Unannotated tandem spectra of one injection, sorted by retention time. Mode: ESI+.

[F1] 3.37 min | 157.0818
m/z	rel. int.
102.971	0.07
120.971	0.06
157.083	1.00

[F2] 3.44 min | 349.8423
m/z	rel. int.
89.059	0.06
133.085	0.04
174.070	0.03
177.109	0.03
183.076	0.02
189.042	0.09
196.084	0.04
207.054	0.02
218.099	0.09
219.111	0.03
233.067	0.07
240.107	0.04
251.079	0.03
259.082	0.02
262.124	0.05
271.126	0.02
277.094	0.07
278.101	0.02
295.104	0.02
321.126	0.04
328.174	0.02
349.845	1.00

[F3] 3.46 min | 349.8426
m/z	rel. int.
89.060	0.52
95.084	0.08
111.016	0.08
111.075	0.07
116.960	0.08
124.079	0.21
133.086	1.00
134.085	0.13
155.098	0.09
177.113	0.61
178.113	0.07
186.123	0.08
188.100	0.14
195.120	0.07
218.099	0.07
221.137	0.12
239.067	0.07
239.148	0.13
253.908	0.08
283.173	0.18
333.200	0.07
349.840	0.32

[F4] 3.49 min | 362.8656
m/z	rel. int.
89.060	0.42
107.066	0.18
133.086	1.00
151.094	0.22
174.076	0.38
175.081	0.20
175.098	0.18
177.111	0.63
205.092	0.20
207.053	0.31
218.099	0.42
219.080	0.30
219.114	0.17
233.071	0.48
239.147	0.19
251.081	0.52
262.124	0.46
277.093	0.91
306.144	0.20
321.122	0.45
347.138	0.27
349.846	0.22

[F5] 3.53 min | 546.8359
m/z	rel. int.
89.059	0.57
90.063	0.08
133.085	1.00
166.086	0.08
177.111	0.42
188.104	0.10
199.123	0.05
210.113	0.06
221.135	0.10
222.140	0.05
232.128	0.14
239.147	0.05
243.153	0.06
254.142	0.05
265.166	0.08
283.175	0.08
327.199	0.13
371.230	0.06
397.233	0.04
397.259	0.06
459.278	0.05
538.326	0.05

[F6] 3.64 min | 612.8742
m/z	rel. int.
89.058	0.55
107.071	0.19
133.085	1.00
177.111	0.72
193.063	0.16
221.128	0.13
232.136	0.15
243.153	0.18
244.086	0.16
282.126	0.15
309.185	0.14
310.200	0.17
318.222	0.17
323.382	0.20
325.094	0.14
358.170	0.14
482.244	0.22
498.080	0.13
510.967	0.13
542.503	0.17
571.877	0.15
600.508	0.17

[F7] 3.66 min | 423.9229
m/z	rel. int.
87.042	0.04
89.060	0.52
107.075	0.05
115.077	0.07
124.077	0.07
131.070	0.07
133.085	1.00
134.086	0.09
155.098	0.09
177.113	0.46
210.116	0.04
221.139	0.06
239.151	0.07
265.158	0.07
283.173	0.20
327.199	0.10
328.202	0.07
353.208	0.04
415.259	0.07

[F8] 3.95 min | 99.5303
m/z	rel. int.
79.019	0.17
88.023	0.70
90.532	0.21
97.017	0.13
99.529	1.00

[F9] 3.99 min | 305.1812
m/z	rel. int.
107.075	0.12
169.014	0.08
243.867	0.35
245.151	1.00
245.187	0.30
245.762	0.09
245.873	0.18
246.159	0.79
248.935	0.17
268.925	0.44
281.091	0.15
284.029	0.06
288.984	0.26
289.014	0.20
303.032	0.25
303.172	0.37

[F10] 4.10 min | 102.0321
m/z	rel. int.
79.019	0.06
88.022	1.00
90.526	0.79
97.029	0.35
99.530	0.34

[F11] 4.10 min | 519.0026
m/z	rel. int.
89.060	0.54
133.088	0.86
134.086	0.26
146.089	0.19
177.110	0.70
199.108	0.17
199.126	0.41
221.142	0.24
222.063	0.19
223.153	0.19
231.031	0.19
251.077	0.17
265.163	0.27
321.929	0.20
385.690	0.18
400.946	0.19
426.168	0.18
455.234	0.18
486.170	0.24
498.494	0.56
503.306	0.21
507.496	1.00

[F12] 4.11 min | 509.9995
m/z	rel. int.
131.073	0.22
155.097	0.19
215.053	0.19
219.154	0.19
235.132	0.20
239.070	0.21
248.917	0.34
268.157	0.25
283.175	0.22
331.384	0.22
338.073	0.19
342.914	0.32
375.099	0.24
383.221	0.23
395.478	0.20
399.388	0.25
465.720	0.27
477.564	0.32
498.491	0.42
499.996	0.25
507.490	1.00
508.311	0.19

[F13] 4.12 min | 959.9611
m/z	rel. int.
149.099	0.53
175.078	0.31
271.090	0.36
272.949	0.33
324.062	0.40
337.098	0.32
352.200	0.32
391.363	0.42
429.482	0.50
432.107	0.43
438.946	0.39
464.173	0.34
544.848	0.34
581.136	0.34
617.301	0.42
620.711	0.37
834.265	0.33
839.314	0.33
879.597	0.43
914.479	0.35
940.981	0.33
959.953	1.00

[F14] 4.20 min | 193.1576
m/z	rel. int.
125.013	0.26
174.973	1.00
176.968	0.34
177.018	0.07
178.992	0.20

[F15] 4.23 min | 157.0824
m/z	rel. int.
127.875	0.03
157.082	1.00

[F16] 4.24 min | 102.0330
m/z	rel. int.
79.017	0.58
81.011	0.53
84.955	0.32
84.969	0.12
88.022	0.20
97.030	1.00
98.860	0.41

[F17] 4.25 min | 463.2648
m/z	rel. int.
103.075	0.33
118.090	0.30
133.083	0.38
135.093	0.37
147.104	0.32
213.109	0.28
243.886	0.31
249.104	0.39
306.336	0.31
330.798	0.28
331.194	0.29
341.871	0.29
363.206	0.49
369.894	0.28
377.220	0.28
385.254	0.33
390.341	0.29
394.853	0.29
428.856	0.31
435.323	0.33
446.870	0.33
463.263	1.00

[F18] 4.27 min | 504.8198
m/z	rel. int.
103.073	0.44
104.078	0.33
133.083	1.00
147.102	0.60
184.064	0.35
221.146	0.30
222.138	0.38
224.151	0.33
228.147	0.34
239.133	0.46
251.083	0.32
263.108	0.36
280.921	0.35
293.133	0.31
297.190	0.38
302.870	0.34
396.160	0.32
435.782	0.30
481.264	0.31
495.287	0.35
503.284	0.54
504.813	0.85

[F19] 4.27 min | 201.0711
m/z	rel. int.
165.130	0.12
183.105	0.16
201.073	1.00

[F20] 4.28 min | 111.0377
m/z	rel. int.
79.017	0.37
80.018	0.16
88.023	0.18
91.950	0.18
97.028	1.00
98.936	0.23
100.032	0.50

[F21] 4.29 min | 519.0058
m/z	rel. int.
103.074	1.00
117.086	0.19
147.102	0.46
161.115	0.17
177.114	0.22
177.185	0.17
221.136	0.17
224.129	0.27
237.159	0.17
266.178	0.18
281.082	0.20
283.172	0.32
333.174	0.16
342.415	0.19
480.475	0.17
498.495	0.58
502.365	0.25
503.330	0.24
507.502	0.88
508.005	0.26
508.511	0.23
517.324	0.19

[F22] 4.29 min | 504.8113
m/z	rel. int.
89.057	0.26
103.076	0.97
127.075	0.33
147.101	1.00
161.119	0.38
166.087	0.37
190.094	0.42
202.124	0.33
232.138	0.31
244.125	0.29
248.088	0.35
259.105	0.29
265.178	0.34
305.160	0.29
314.984	0.32
316.708	0.36
345.195	0.29
362.864	0.43
375.839	0.39
482.922	0.33
503.231	0.28
503.283	0.48

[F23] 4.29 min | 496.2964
m/z	rel. int.
89.057	0.74
103.075	1.00
117.094	0.47
124.113	0.33
147.102	0.35
177.119	0.37
203.140	0.37
214.927	0.54
245.934	0.33
305.835	0.30
307.328	0.46
312.687	0.35
329.862	0.41
347.259	0.39
351.871	0.59
359.863	0.34
371.166	0.30
375.881	0.31
419.511	0.35
421.250	0.33
433.215	0.32
480.806	0.32

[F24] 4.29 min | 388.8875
m/z	rel. int.
171.047	0.42
189.072	0.42
227.168	0.38
240.097	0.38
251.040	0.50
292.921	0.39
300.110	0.52
308.931	0.44
310.915	0.37
316.318	0.54
316.849	0.88
332.849	0.39
341.211	0.36
348.189	0.39
350.133	0.44
350.881	0.59
352.874	0.42
369.878	0.69
370.883	1.00
372.875	0.54
386.885	0.47
388.886	0.83

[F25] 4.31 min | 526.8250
m/z	rel. int.
89.058	0.35
103.074	0.69
118.099	0.37
133.084	0.89
146.085	0.37
147.068	0.43
147.106	0.48
161.118	0.34
177.112	1.00
184.114	0.41
247.187	0.33
262.121	0.40
310.706	0.45
311.200	0.37
344.759	0.34
377.964	0.43
412.335	0.42
412.362	0.42
499.426	0.53
514.207	0.45
525.296	0.42
526.832	0.81

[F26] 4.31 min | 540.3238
m/z	rel. int.
103.075	1.00
117.092	0.50
133.085	0.40
147.102	0.97
161.116	0.51
169.114	0.28
174.069	0.21
177.111	0.53
219.128	0.21
221.140	0.24
246.148	0.38
250.009	0.36
266.153	0.23
300.909	0.23
438.227	0.23
462.893	0.25
498.492	0.47
499.996	0.22
507.485	0.63
516.227	0.25
519.074	0.21
523.016	0.25

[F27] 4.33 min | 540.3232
m/z	rel. int.
89.061	0.56
117.086	0.27
133.086	0.39
147.101	0.98
148.101	0.28
151.086	0.28
155.010	0.30
156.083	0.28
161.117	1.00
177.114	0.37
199.101	0.29
283.184	0.36
359.188	0.30
368.883	0.33
411.810	0.29
426.850	0.29
428.856	0.31
453.445	0.26
502.657	0.29
519.346	0.25
520.964	0.27
536.818	0.30

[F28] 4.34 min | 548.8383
m/z	rel. int.
89.060	0.46
90.064	0.40
103.077	1.00
117.091	0.52
118.093	0.35
147.105	0.33
162.068	0.54
175.115	0.40
223.152	0.46
247.934	0.55
253.163	0.32
287.178	0.32
314.838	0.42
381.448	0.59
435.249	0.38
442.485	0.34
486.263	0.33
523.522	0.42
524.144	0.41
525.985	0.37
537.760	0.36
537.910	0.53

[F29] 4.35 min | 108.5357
m/z	rel. int.
79.016	0.61
96.009	0.13
98.514	1.00
99.532	0.25

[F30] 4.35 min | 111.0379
m/z	rel. int.
87.005	0.63
87.897	0.37
88.022	1.00
96.008	0.65
97.023	0.49
97.059	0.16
101.063	0.18
102.034	0.71
111.038	0.44

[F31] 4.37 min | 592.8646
m/z	rel. int.
89.061	0.29
101.065	0.23
103.078	0.96
117.091	0.42
133.093	0.28
147.100	0.52
161.114	0.23
177.109	0.49
191.130	0.29
202.112	0.32
385.243	0.30
401.239	0.29
418.832	0.32
428.754	0.31
459.072	0.32
460.737	0.28
469.149	0.24
489.201	0.28
537.795	0.34
572.966	0.35
591.334	0.24
592.872	1.00

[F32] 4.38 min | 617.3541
m/z	rel. int.
103.076	0.09
133.085	0.05
147.099	0.08
178.114	0.05
202.116	0.05
235.162	0.06
271.152	0.04
375.118	0.05
386.775	0.05
387.931	0.06
471.207	0.06
495.448	0.05
497.805	0.06
540.821	0.05
574.283	0.07
580.483	0.05
599.355	0.09
609.347	0.06
614.349	0.16
614.890	0.17
615.380	0.14
617.360	1.00

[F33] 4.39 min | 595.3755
m/z	rel. int.
118.093	0.81
131.071	0.81
147.098	0.56
148.104	0.77
165.091	0.57
201.115	0.74
249.135	0.75
273.920	0.94
283.170	0.76
353.098	0.58
359.176	0.94
368.238	0.63
393.292	0.60
401.861	0.58
504.293	0.53
544.286	1.00
569.315	0.53
576.978	0.54
582.940	0.76
592.346	0.71
592.851	0.68
593.365	0.81

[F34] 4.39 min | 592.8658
m/z	rel. int.
87.049	0.96
95.087	0.58
103.076	0.68
117.090	1.00
133.082	0.44
171.032	0.42
177.108	0.41
223.152	0.43
235.145	0.39
239.137	0.42
245.129	0.45
285.952	0.55
320.178	0.53
328.845	0.62
354.139	0.45
372.237	0.38
382.858	0.48
400.849	0.55
429.229	0.58
457.523	0.41
587.267	0.38
592.862	0.43

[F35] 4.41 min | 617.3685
m/z	rel. int.
89.068	0.27
103.075	0.60
117.099	0.22
133.087	0.47
147.101	0.36
149.127	0.31
307.916	0.22
309.138	0.29
331.114	0.22
374.822	0.31
383.267	0.33
391.199	0.26
392.125	0.26
423.979	0.23
428.287	0.24
560.307	0.27
579.617	0.31
586.409	0.22
588.790	0.22
604.821	0.26
607.105	0.25
617.362	1.00

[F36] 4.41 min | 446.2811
m/z	rel. int.
89.055	0.76
127.877	0.76
132.063	0.76
147.106	0.86
156.076	0.71
157.089	0.63
165.100	0.80
200.141	1.00
221.138	0.76
247.109	0.58
253.151	0.59
271.927	0.55
283.183	0.55
288.165	0.54
297.139	0.54
305.845	0.63
326.959	0.55
351.034	0.62
356.703	0.72
364.987	0.55
385.918	0.77
410.200	0.65

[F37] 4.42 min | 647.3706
m/z	rel. int.
89.075	0.06
103.076	0.15
117.093	0.05
133.084	0.05
147.098	0.10
164.130	0.07
187.025	0.05
193.098	0.06
195.109	0.07
206.161	0.06
231.171	0.05
359.925	0.06
384.796	0.05
389.321	0.05
408.336	0.05
435.323	0.05
453.334	1.00
454.337	0.26
472.364	0.07
585.061	0.05
587.340	0.06
601.403	0.05

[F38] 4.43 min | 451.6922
m/z	rel. int.
97.068	0.15
110.974	0.17
113.061	0.15
138.124	0.14
157.101	0.14
177.121	0.20
177.166	0.20
186.989	0.15
220.165	0.14
234.004	0.16
244.996	0.19
271.138	0.15
275.008	0.16
348.175	0.14
368.847	0.20
431.175	0.24
431.685	0.20
440.191	1.00
441.184	0.25
442.207	0.16
447.086	0.15
449.260	0.27

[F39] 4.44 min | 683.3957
m/z	rel. int.
103.074	0.18
117.093	0.14
131.087	0.15
133.086	0.46
147.102	0.17
177.112	0.17
191.135	0.14
195.116	0.18
264.176	0.18
279.925	0.15
362.261	0.17
450.310	0.14
469.969	0.16
478.262	0.14
501.456	0.20
602.302	0.15
641.374	0.14
661.832	0.19
666.038	0.17
680.923	0.54
681.434	0.36
683.397	1.00

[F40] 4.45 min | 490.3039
m/z	rel. int.
103.075	1.00
103.106	0.31
117.090	0.54
131.107	0.23
133.085	0.46
147.099	0.85
158.098	0.39
161.117	0.42
161.160	0.35
162.129	0.33
177.115	0.34
179.133	0.22
181.084	0.24
190.131	0.24
195.091	0.27
232.132	0.27
264.130	0.24
281.195	0.29
391.186	0.23
397.235	0.26
404.751	0.22
452.305	0.24

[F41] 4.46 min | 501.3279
m/z	rel. int.
89.059	0.28
103.075	0.83
117.094	0.57
133.085	0.34
145.082	0.24
147.099	1.00
158.094	0.21
173.100	0.26
177.109	0.27
205.137	0.22
219.120	0.31
253.245	0.19
314.835	0.21
349.188	0.18
443.195	0.17
461.759	0.17
462.167	0.21
465.332	0.19
470.776	0.20
475.153	0.18
478.280	0.19
480.484	0.28

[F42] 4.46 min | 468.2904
m/z	rel. int.
85.028	0.20
103.075	1.00
117.090	0.52
147.100	0.37
169.112	0.29
177.119	0.30
209.124	0.24
217.127	0.18
221.137	0.25
235.156	0.21
261.105	0.22
293.177	0.22
309.184	0.31
341.239	0.18
363.191	0.23
366.875	0.21
370.927	0.21
376.190	0.21
378.833	0.21
391.745	0.20
408.155	0.20
412.842	0.19

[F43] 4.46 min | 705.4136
m/z	rel. int.
140.089	0.48
196.129	0.44
229.135	0.31
362.370	0.38
368.226	0.26
399.411	0.35
425.276	0.30
468.745	0.42
487.799	0.32
514.324	0.32
515.831	0.39
532.309	0.32
553.777	0.38
572.286	0.28
589.347	0.44
603.986	0.51
617.395	0.35
646.439	0.31
648.446	0.30
679.941	0.28
697.946	0.56
705.406	1.00

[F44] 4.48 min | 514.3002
m/z	rel. int.
87.042	0.09
89.060	0.17
101.060	0.10
103.075	0.12
117.090	0.12
133.090	0.24
200.097	0.18
202.117	0.20
239.124	0.09
259.209	0.10
277.093	0.10
311.874	0.13
335.869	0.09
372.234	0.10
400.864	0.09
400.917	0.09
480.431	0.10
482.826	0.09
484.826	0.09
511.819	0.16
512.306	0.11
514.300	1.00

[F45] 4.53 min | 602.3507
m/z	rel. int.
89.061	0.07
103.074	0.35
104.079	0.07
117.093	0.18
133.085	0.15
177.110	0.10
228.063	0.08
239.077	0.07
249.160	0.07
261.156	0.09
286.188	0.07
346.865	0.09
353.873	0.07
357.235	0.07
381.818	0.08
428.807	0.10
430.226	0.07
489.655	0.08
532.340	0.09
599.855	0.15
600.383	0.16
602.355	1.00

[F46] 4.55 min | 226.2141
m/z	rel. int.
135.116	0.33
165.938	0.24
209.085	0.25
209.949	0.22
226.216	1.00

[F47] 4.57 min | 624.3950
m/z	rel. int.
200.924	0.22
255.150	0.22
267.933	0.33
326.999	0.19
328.151	0.18
340.056	0.20
349.156	0.20
352.417	0.23
357.870	0.21
393.449	0.25
393.942	0.21
429.334	0.19
430.243	0.19
438.823	0.18
445.695	0.19
453.203	0.19
481.823	0.20
507.949	0.19
599.140	0.19
601.199	0.25
622.027	0.90
624.398	1.00

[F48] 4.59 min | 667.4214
m/z	rel. int.
133.080	0.07
147.101	0.08
161.112	0.07
165.057	0.07
177.116	0.09
306.838	0.08
318.193	0.07
366.124	0.09
397.852	0.09
439.883	0.08
443.741	0.08
444.203	0.09
448.734	0.11
556.209	0.07
565.794	0.08
603.775	0.09
607.876	0.07
635.035	0.11
644.998	0.09
665.410	0.07
665.913	0.13
667.420	1.00

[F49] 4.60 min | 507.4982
m/z	rel. int.
87.038	0.35
117.090	0.50
133.081	0.56
147.104	0.64
169.113	0.31
177.120	0.31
197.097	0.45
207.049	0.31
227.922	0.36
245.932	0.30
269.854	0.37
313.157	0.39
381.251	0.47
386.855	0.34
391.452	0.50
402.445	0.40
412.852	0.30
418.777	0.40
422.253	0.32
498.493	0.82
505.290	0.48
507.494	1.00

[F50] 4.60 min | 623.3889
m/z	rel. int.
89.061	0.82
193.106	0.77
279.168	0.64
313.079	0.64
362.359	0.59
367.263	0.75
393.232	0.88
394.110	0.63
406.079	0.74
411.228	0.79
455.992	0.63
497.301	0.81
499.466	1.00
507.807	0.81
520.332	0.64
524.017	0.79
524.279	0.61
529.760	0.78
562.990	0.57
579.108	0.71
588.983	0.57
618.781	0.72

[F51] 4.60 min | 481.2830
m/z	rel. int.
89.059	0.84
103.076	1.00
133.085	0.57
147.102	0.56
148.118	0.37
164.027	0.27
177.110	0.81
179.122	0.36
191.124	0.31
195.121	0.27
209.141	0.35
245.154	0.34
283.170	0.30
302.091	0.32
357.231	0.37
366.862	0.45
374.849	0.34
446.865	0.38
452.013	0.35
456.733	0.31
463.256	0.28
464.865	0.55

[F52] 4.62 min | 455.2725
m/z	rel. int.
101.066	0.47
101.099	0.36
103.076	0.97
117.091	0.75
127.072	0.41
147.098	0.94
175.137	0.46
192.128	0.48
203.139	0.38
231.141	0.36
243.009	0.44
284.183	0.41
321.376	0.42
330.189	0.40
362.093	0.38
374.850	0.41
381.242	0.37
426.829	0.39
434.247	0.42
447.208	0.43
452.779	0.94
455.266	1.00

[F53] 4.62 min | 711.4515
m/z	rel. int.
104.077	0.10
125.059	0.08
137.100	0.08
184.069	0.11
241.232	0.09
277.112	0.09
289.142	0.09
318.102	0.10
365.278	1.00
366.277	0.19
403.111	0.13
518.301	0.09
542.646	0.10
552.007	0.11
629.569	0.10
652.637	0.08
664.259	0.09
676.374	0.09
708.565	0.25
709.462	0.08
709.945	0.11
711.455	0.56

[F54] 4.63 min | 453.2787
m/z	rel. int.
103.074	1.00
117.087	0.64
147.099	0.71
149.104	0.50
165.108	0.78
177.110	0.47
178.114	0.61
180.104	0.61
194.107	0.55
201.083	0.61
209.119	0.58
253.135	0.48
259.158	0.51
282.303	0.52
329.142	0.53
373.815	0.57
391.232	0.50
398.995	0.51
399.258	0.52
412.060	0.53
428.843	0.61
435.320	0.63

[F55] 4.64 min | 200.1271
m/z	rel. int.
101.008	1.00
145.111	0.56
159.972	0.47
183.102	0.59
191.119	0.77

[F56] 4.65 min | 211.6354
m/z	rel. int.
84.960	0.52
138.136	0.50
151.057	0.56
158.035	0.44
159.000	0.45
172.978	0.64
181.120	0.09
201.114	0.31
209.136	1.00

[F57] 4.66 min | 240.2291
m/z	rel. int.
95.085	0.11
121.104	0.10
127.050	0.11
133.082	0.09
149.145	0.20
149.939	0.08
157.084	0.10
175.023	0.17
176.891	0.12
179.068	0.11
195.125	0.10
221.154	0.10
240.232	1.00

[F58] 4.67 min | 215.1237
m/z	rel. int.
101.037	0.53
104.044	0.24
105.053	1.00
133.090	0.04
135.146	0.07
164.929	0.47
173.929	0.08
202.119	0.22
215.120	0.59

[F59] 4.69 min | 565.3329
m/z	rel. int.
89.062	0.04
102.065	0.04
103.075	0.26
117.089	0.07
131.106	0.04
133.085	0.08
147.107	0.06
161.115	0.06
191.128	0.05
206.134	0.04
233.119	0.04
305.819	0.04
422.395	0.04
439.899	0.04
449.821	0.04
514.931	0.04
562.825	0.05
562.859	0.13
563.055	0.04
563.343	0.06
563.385	0.06
565.334	1.00

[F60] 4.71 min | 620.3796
m/z	rel. int.
103.076	1.00
117.091	0.30
133.093	0.18
147.100	0.33
161.117	0.53
177.110	0.24
200.144	0.21
205.139	0.26
221.136	0.20
241.999	0.18
246.150	0.24
251.121	0.25
333.194	0.16
363.230	0.20
410.839	0.18
418.243	0.17
441.240	0.17
496.818	0.17
513.946	0.22
575.363	0.21
617.847	0.19
618.835	0.23

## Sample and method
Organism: Homo sapiens
Mass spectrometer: maXis
Material: facial skin swab
Extract: ethanol-water 1:1
Method: C18 reverse phase, ESI positive, maXis
Clinical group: healthy
Title: Shiseido skin samples
